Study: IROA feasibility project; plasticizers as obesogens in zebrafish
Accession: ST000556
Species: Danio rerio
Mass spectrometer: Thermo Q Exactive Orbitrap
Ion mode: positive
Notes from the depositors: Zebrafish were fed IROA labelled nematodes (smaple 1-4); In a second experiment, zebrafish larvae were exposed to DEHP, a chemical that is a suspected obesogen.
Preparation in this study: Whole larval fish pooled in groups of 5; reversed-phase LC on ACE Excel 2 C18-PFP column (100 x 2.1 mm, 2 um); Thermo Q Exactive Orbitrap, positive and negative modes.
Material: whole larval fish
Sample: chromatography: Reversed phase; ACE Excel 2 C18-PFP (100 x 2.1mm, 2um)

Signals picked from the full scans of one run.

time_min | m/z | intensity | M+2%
5.30 | 164.531 | 2.1e5 | -
5.30 | 276.070 | 1.5e5 | -
5.30 | 155.526 | 5.8e4 | -
5.38 | 88.076 | 1.0e5 | -
5.47 | 88.076 | 1.0e5 | -
5.51 | 88.076 | 9.8e4 | -
5.53 | 187.986 | 1.0e5 | -
5.59 | 88.076 | 1.0e5 | -
5.61 | 82.537 | 9.2e4 | -
5.63 | 88.076 | 9.6e4 | -
5.66 | 184.985 | 2.4e5 | -
5.68 | 81.014 | 5.4e4 | -
5.71 | 186.980 | 9.3e4 | -
5.72 | 88.076 | 1.0e5 | -
5.74 | 126.027 | 5.1e4 | -
5.75 | 79.520 | 9.7e4 | -
5.78 | 211.002 | 5.8e4 | -
5.79 | 90.502 | 4.0e4 | -
5.80 | 107.033 | 4.2e4 | -
5.81 | 129.051 | 3.9e4 | -
5.82 | 151.035 | 1.7e5 | -
5.83 | 88.076 | 1.0e5 | -
5.88 | 134.045 | 1.3e5 | -
5.88 | 83.536 | 5.5e4 | -
5.89 | 220.116 | 4.4e4 | -
5.90 | 90.976 | 9.5e4 | -
5.90 | 88.521 | 5.9e4 | -
5.91 | 228.133 | 8.3e4 | -
5.91 | 83.037 | 4.6e4 | -
5.92 | 88.076 | 1.0e5 | -
5.94 | 81.014 | 5.8e4 | -
5.95 | 244.129 | 3.9e4 | -
5.96 | 116.070 | 8.7e4 | -
5.97 | 83.536 | 7.1e4 | -
5.97 | 90.503 | 5.1e4 | -
5.98 | 108.536 | 7.7e4 | -
5.99 | 83.022 | 1.5e5 | -
6.01 | 82.022 | 4.0e4 | -
6.01 | 83.536 | 7.1e4 | -
6.01 | 224.127 | 4.9e4 | -
6.03 | 208.047 | 2.0e5 | -
6.03 | 209.054 | 8.2e4 | -
6.03 | 90.548 | 5.2e4 | -
6.03 | 210.062 | 5.2e4 | -
6.04 | 202.179 | 1.9e5 | -
6.05 | 115.039 | 4.0e4 | -
6.06 | 99.014 | 7.2e4 | -
6.06 | 131.974 | 6.5e4 | -
6.08 | 157.083 | 1.8e5 | -
6.08 | 307.043 | 1.2e5 | 8
6.08 | 174.534 | 7.7e4 | -
6.08 | 353.039 | 5.1e4 | -
6.09 | 138.043 | 8.7e4 | -
6.09 | 163.026 | 7.8e4 | -
6.09 | 408.149 | 5.0e4 | -
6.10 | 83.037 | 5.7e4 | -
6.11 | 90.549 | 5.5e4 | -
6.12 | 124.076 | 8.4e4 | -
6.15 | 83.536 | 7.9e4 | -
6.17 | 125.060 | 1.8e5 | -
6.17 | 183.062 | 1.5e5 | -
6.17 | 161.081 | 5.3e4 | -
6.17 | 129.536 | 9.5e4 | -
6.17 | 143.070 | 6.6e4 | -
6.21 | 156.102 | 5.4e4 | -
6.21 | 195.110 | 5.4e4 | -
6.22 | 143.118 | 4.0e4 | -
6.23 | 306.081 | 1.2e5 | -
6.23 | 92.522 | 2.6e5 | -
6.23 | 85.076 | 8.4e4 | -
6.24 | 90.548 | 5.7e4 | -
6.25 | 76.039 | 5.4e4 | -
6.25 | 163.997 | 4.3e4 | -
6.26 | 256.058 | 7.9e4 | -
6.26 | 131.081 | 2.6e5 | -
6.26 | 155.079 | 2.4e5 | -
6.26 | 138.091 | 8.0e4 | -
6.27 | 194.088 | 2.1e5 | -
6.27 | 109.074 | 1.8e5 | -
6.27 | 149.059 | 1.5e5 | -
6.27 | 188.068 | 1.2e5 | -
6.27 | 131.049 | 1.0e5 | -
6.27 | 103.054 | 9.4e4 | -
6.27 | 75.055 | 4.7e4 | -
6.27 | 70.514 | 4.3e4 | -
6.27 | 97.074 | 4.2e4 | -
6.27 | 125.097 | 2.2e5 | -
6.27 | 137.069 | 1.4e5 | -
6.27 | 85.076 | 1.1e5 | -
6.27 | 161.003 | 6.7e4 | -
6.27 | 170.101 | 5.8e4 | -
6.27 | 113.069 | 5.5e4 | -
6.27 | 133.097 | 4.3e4 | -
6.27 | 250.039 | 4.0e4 | -
6.27 | 107.049 | 4.0e4 | -
6.28 | 113.963 | 3.1e5 | -
6.28 | 173.103 | 1.0e5 | -
6.28 | 129.066 | 8.9e4 | -
6.28 | 102.055 | 8.0e4 | -
6.28 | 164.994 | 7.3e4 | -
6.28 | 108.536 | 5.5e4 | -
6.28 | 88.039 | 4.3e4 | -
6.28 | 108.518 | 7.8e4 | -
6.28 | 141.072 | 5.0e4 | -
6.28 | 202.179 | 5.8e4 | -
6.29 | 206.102 | 5.3e4 | -
6.29 | 118.123 | 1.7e5 | -
6.30 | 224.041 | 1.1e5 | -
6.30 | 162.002 | 6.5e4 | -
6.30 | 191.139 | 5.9e4 | -
6.32 | 108.081 | 6.1e4 | -
6.33 | 90.521 | 7.9e4 | -
6.35 | 275.074 | 9.8e4 | -
6.35 | 362.156 | 6.0e4 | -
6.35 | 83.022 | 5.6e4 | -
6.36 | 83.536 | 8.8e4 | -
6.36 | 87.004 | 4.4e4 | -
6.36 | 220.116 | 4.2e4 | -
6.37 | 228.133 | 7.7e4 | -
6.40 | 152.056 | 2.0e5 | -
6.40 | 268.104 | 1.1e5 | -
6.40 | 212.091 | 6.0e4 | -
6.41 | 113.060 | 2.1e5 | -
6.41 | 323.069 | 5.6e4 | -
6.42 | 79.520 | 7.2e4 | -
6.42 | 90.503 | 6.4e4 | -
6.44 | 327.059 | 5.2e4 | -
6.45 | 90.550 | 5.7e4 | -
6.46 | 119.001 | 8.1e4 | -
6.47 | 115.039 | 3.8e4 | -
6.49 | 190.993 | 7.3e4 | -
6.49 | 370.244 | 6.0e4 | -
6.49 | 241.105 | 4.6e4 | -
6.49 | 185.627 | 2.5e5 | -
6.50 | 287.076 | 5.2e4 | -
6.50 | 212.111 | 1.0e5 | -
6.51 | 219.125 | 2.5e5 | -
6.51 | 77.999 | 6.1e4 | -
6.51 | 123.080 | 1.3e5 | -
6.51 | 83.536 | 8.5e4 | -
6.52 | 239.102 | 6.9e4 | -
6.53 | 83.037 | 6.4e4 | -
6.53 | 135.102 | 4.4e4 | -
6.53 | 143.040 | 1.3e5 | -
6.53 | 140.107 | 1.0e5 | -
6.53 | 220.116 | 6.7e4 | -
6.53 | 150.091 | 5.9e4 | -
6.54 | 228.133 | 1.3e5 | -
6.56 | 77.999 | 5.9e4 | -
6.57 | 285.082 | 6.4e4 | -
6.57 | 153.041 | 4.1e4 | -
6.57 | 83.536 | 8.5e4 | -
6.59 | 87.092 | 5.8e4 | -
6.59 | 252.072 | 4.5e4 | -
6.60 | 89.507 | 1.3e5 | -
6.60 | 90.521 | 9.6e4 | -
6.60 | 287.076 | 6.5e4 | -
6.61 | 159.113 | 8.5e4 | -
6.62 | 108.536 | 5.6e4 | -
6.62 | 128.556 | 5.0e4 | -
6.62 | 117.048 | 4.7e4 | -
6.62 | 219.053 | 4.6e4 | -
6.62 | 111.060 | 4.0e4 | -
6.62 | 220.118 | 2.1e5 | -
6.62 | 124.087 | 1.4e5 | -
6.62 | 201.043 | 1.0e5 | -
6.62 | 228.133 | 7.4e4 | -
6.62 | 98.536 | 6.1e4 | -
6.62 | 119.551 | 6.0e4 | -
6.62 | 110.044 | 5.4e4 | -
6.62 | 118.030 | 5.4e4 | -
6.62 | 139.562 | 4.6e4 | -
6.62 | 115.075 | 8.2e4 | -
6.62 | 166.122 | 7.1e4 | -
6.63 | 170.544 | 1.1e5 | -
6.63 | 182.052 | 6.9e4 | -
6.63 | 265.079 | 5.9e4 | -
6.63 | 216.099 | 5.2e4 | -
6.63 | 197.078 | 5.0e4 | -
6.63 | 117.055 | 4.8e4 | -
6.63 | 243.097 | 4.1e4 | -
6.65 | 134.045 | 2.6e5 | -
6.65 | 83.536 | 8.3e4 | -
6.65 | 279.074 | 4.2e4 | -
6.65 | 212.149 | 1.3e5 | -
6.65 | 126.044 | 6.9e4 | -
6.67 | 224.110 | 1.1e5 | -
6.67 | 232.128 | 2.3e5 | -
6.67 | 124.037 | 4.6e4 | -
6.69 | 210.062 | 1.5e5 | -
6.69 | 154.027 | 4.1e4 | -
6.69 | 299.082 | 7.6e4 | -
6.69 | 79.520 | 6.2e4 | -
6.70 | 243.126 | 1.0e5 | -
6.71 | 77.999 | 6.3e4 | -
6.71 | 233.092 | 4.2e4 | -
6.71 | 218.138 | 1.4e5 | -
6.71 | 250.093 | 4.8e4 | -
6.72 | 90.548 | 7.6e4 | -
6.73 | 247.167 | 1.1e5 | -
6.73 | 83.037 | 7.0e4 | -
6.73 | 147.076 | 5.4e4 | -
6.73 | 228.133 | 4.3e4 | -
6.74 | 176.972 | 1.6e5 | -
6.74 | 100.076 | 5.2e4 | -
6.74 | 171.066 | 4.2e4 | -
6.74 | 90.521 | 7.9e4 | -
6.74 | 189.076 | 5.6e4 | -
6.74 | 73.532 | 4.0e4 | -
6.75 | 234.123 | 8.7e4 | -
6.76 | 99.014 | 1.1e5 | -
6.76 | 83.037 | 5.8e4 | -
6.77 | 152.107 | 7.4e4 | -
6.77 | 243.126 | 1.2e5 | -
6.77 | 233.092 | 4.5e4 | -
6.79 | 283.086 | 6.8e4 | -
6.79 | 186.149 | 5.5e4 | -
6.79 | 393.086 | 4.8e4 | -
6.80 | 159.065 | 7.4e4 | -
6.81 | 89.507 | 1.5e5 | -
6.81 | 240.105 | 1.6e5 | -
6.82 | 180.159 | 7.4e4 | -
6.82 | 189.123 | 8.0e4 | -
6.82 | 152.128 | 4.2e4 | -
6.83 | 201.073 | 4.8e4 | -
6.84 | 97.514 | 1.5e5 | -
6.84 | 90.521 | 8.5e4 | -
6.85 | 124.112 | 1.2e5 | -
6.85 | 91.524 | 9.1e4 | -
6.85 | 165.112 | 7.3e4 | -
6.85 | 187.094 | 5.4e4 | -
6.85 | 170.117 | 8.0e4 | -
6.86 | 90.503 | 7.0e4 | -
6.87 | 70.514 | 4.8e4 | -
6.87 | 211.094 | 7.8e4 | -
6.87 | 219.711 | 5.8e4 | -
6.87 | 180.102 | 5.0e4 | -
6.87 | 273.135 | 4.6e4 | -
6.87 | 228.133 | 3.9e4 | -
6.88 | 266.121 | 2.4e5 | -
6.88 | 232.128 | 2.3e5 | -
6.88 | 224.111 | 1.1e5 | -
6.89 | 90.521 | 8.0e4 | -
6.89 | 70.514 | 4.2e4 | -
6.90 | 83.037 | 6.9e4 | -
6.90 | 129.055 | 1.8e5 | -
6.90 | 125.031 | 6.3e4 | -
6.90 | 122.528 | 4.8e4 | -
6.92 | 210.112 | 1.2e5 | -
6.93 | 237.085 | 5.4e4 | -
6.93 | 91.524 | 8.6e4 | -
6.94 | 90.507 | 4.3e4 | -
6.94 | 183.099 | 6.7e4 | -
6.95 | 260.075 | 2.7e5 | -
6.95 | 77.999 | 6.0e4 | -
6.95 | 143.106 | 5.0e4 | -
6.95 | 168.043 | 1.1e5 | -
6.95 | 179.551 | 4.7e4 | -
6.96 | 295.128 | 1.2e5 | -
6.97 | 166.086 | 4.9e4 | -
6.98 | 260.124 | 8.5e4 | -
6.99 | 252.105 | 4.3e4 | -
7.00 | 173.129 | 7.8e4 | -
7.00 | 181.072 | 5.1e4 | -
7.00 | 188.039 | 3.0e5 | -
7.00 | 296.097 | 2.5e5 | -
7.00 | 178.123 | 2.4e5 | -
7.00 | 176.531 | 1.4e5 | -
7.00 | 318.079 | 1.2e5 | -
7.00 | 224.127 | 6.2e4 | -
7.01 | 90.507 | 4.9e4 | -
7.02 | 83.536 | 9.4e4 | -
7.02 | 168.065 | 9.2e4 | -
7.02 | 90.521 | 8.5e4 | -
7.04 | 129.055 | 1.6e5 | -
7.04 | 134.036 | 1.4e5 | -
7.04 | 122.528 | 1.3e5 | -
7.04 | 101.060 | 8.3e4 | -
7.04 | 147.065 | 5.4e4 | -
7.04 | 169.047 | 4.6e4 | -
7.04 | 134.044 | 2.1e5 | -
7.04 | 111.044 | 1.5e5 | -
7.06 | 90.548 | 8.4e4 | -
7.06 | 83.037 | 6.4e4 | -
7.06 | 256.174 | 2.6e5 | -
7.06 | 139.052 | 6.6e4 | -
7.06 | 168.102 | 4.5e4 | -
7.06 | 183.099 | 3.8e4 | -
7.07 | 284.206 | 1.3e5 | -
7.08 | 126.039 | 1.2e5 | -
7.08 | 208.133 | 1.0e5 | -
7.08 | 123.536 | 8.1e4 | -
7.08 | 159.149 | 4.6e4 | -
7.08 | 135.044 | 4.4e4 | -
7.09 | 114.531 | 8.0e4 | -
7.09 | 70.514 | 4.1e4 | -
7.10 | 172.618 | 4.4e4 | -
7.11 | 83.037 | 5.9e4 | -
7.12 | 100.510 | 1.4e5 | -
7.12 | 141.807 | 6.3e4 | -
7.13 | 185.128 | 4.8e4 | -
7.14 | 290.134 | 1.2e5 | -
7.14 | 282.115 | 5.3e4 | -
7.14 | 212.206 | 7.1e4 | -
7.14 | 70.514 | 4.7e4 | -
7.15 | 180.138 | 6.9e4 | -
7.15 | 96.526 | 4.9e4 | -
7.17 | 261.143 | 6.4e4 | -
7.18 | 184.096 | 2.7e5 | -
7.18 | 83.037 | 6.5e4 | -
7.19 | 89.507 | 1.7e5 | -
7.19 | 275.109 | 4.8e4 | -
7.21 | 90.521 | 9.6e4 | -
7.21 | 138.091 | 7.4e4 | -
7.21 | 274.139 | 4.2e4 | -
7.21 | 97.029 | 5.8e4 | -
7.21 | 402.666 | 5.6e4 | -
7.22 | 77.999 | 5.8e4 | -
7.22 | 83.536 | 8.9e4 | -
7.22 | 186.112 | 4.1e4 | -
7.23 | 73.532 | 5.3e4 | -
7.23 | 203.092 | 4.6e4 | -
7.23 | 208.094 | 3.9e4 | -
7.23 | 431.178 | 1.1e5 | -
7.23 | 300.436 | 5.8e4 | -
7.24 | 181.083 | 1.8e5 | -
7.24 | 141.091 | 1.4e5 | -
7.25 | 138.128 | 1.3e5 | -
7.25 | 90.507 | 4.4e4 | -
7.26 | 201.620 | 5.9e4 | -
7.27 | 188.128 | 5.0e4 | -
7.28 | 90.521 | 7.9e4 | -
7.28 | 102.091 | 8.8e4 | -
7.29 | 177.113 | 8.3e4 | -
7.29 | 83.037 | 6.5e4 | -
7.29 | 141.102 | 4.5e4 | -
7.30 | 178.123 | 8.6e4 | -
7.30 | 353.218 | 4.4e4 | -
7.30 | 73.532 | 5.6e4 | -
7.31 | 338.144 | 2.8e5 | -
7.31 | 238.415 | 9.0e4 | -
7.31 | 173.030 | 6.6e4 | -
7.31 | 675.281 | 6.0e4 | -
7.31 | 206.102 | 4.6e4 | -
7.31 | 357.117 | 4.0e4 | -
7.31 | 189.076 | 3.9e4 | -
7.31 | 90.503 | 8.1e4 | -
7.33 | 305.156 | 2.4e5 | -
7.33 | 283.174 | 2.3e5 | -
7.33 | 161.064 | 7.1e4 | -
7.33 | 328.232 | 5.2e4 | -
7.33 | 229.154 | 5.1e4 | -
7.34 | 209.078 | 4.9e4 | -
7.34 | 136.112 | 4.7e4 | -
7.34 | 261.143 | 1.0e5 | -
7.34 | 102.060 | 4.0e4 | -
7.34 | 239.067 | 3.9e4 | -
7.34 | 223.093 | 2.3e5 | -
7.34 | 183.101 | 8.8e4 | -
7.34 | 246.169 | 5.6e4 | -
7.34 | 168.065 | 4.7e4 | -
7.36 | 146.980 | 1.6e5 | -
7.36 | 345.152 | 3.9e4 | -
7.37 | 225.109 | 9.1e4 | -
7.37 | 142.159 | 4.9e4 | -
7.38 | 139.123 | 7.6e4 | -
7.38 | 90.507 | 5.8e4 | -
7.38 | 199.128 | 6.0e4 | -
7.39 | 219.075 | 6.7e4 | -
7.39 | 167.034 | 4.8e4 | -
7.39 | 167.526 | 2.2e5 | -
7.39 | 196.026 | 2.2e5 | -
7.39 | 334.054 | 1.4e5 | -
7.39 | 341.155 | 1.3e5 | -
7.39 | 180.051 | 1.3e5 | -
7.39 | 591.191 | 1.1e5 | -
7.39 | 613.171 | 1.0e5 | -
7.39 | 232.155 | 7.6e4 | -
7.39 | 108.536 | 7.2e4 | -
7.39 | 462.619 | 5.8e4 | -
7.39 | 218.066 | 5.4e4 | -
7.39 | 108.518 | 5.0e4 | -
7.39 | 340.062 | 4.9e4 | -
7.39 | 113.036 | 4.7e4 | -
7.39 | 194.067 | 4.6e4 | -
7.40 | 216.515 | 5.2e4 | -
7.40 | 302.194 | 1.0e5 | -
7.40 | 190.036 | 7.6e4 | -
7.40 | 201.620 | 5.0e4 | -
7.41 | 222.148 | 1.1e5 | -
7.41 | 83.536 | 7.8e4 | -
7.41 | 198.120 | 4.8e4 | -
7.43 | 83.037 | 6.9e4 | -
7.43 | 95.044 | 5.7e4 | -
7.44 | 96.526 | 5.1e4 | -
7.44 | 113.096 | 4.3e4 | -
7.45 | 314.179 | 5.3e4 | -
7.45 | 319.136 | 4.2e4 | -
7.46 | 109.522 | 5.6e4 | -
7.46 | 102.006 | 4.4e4 | -
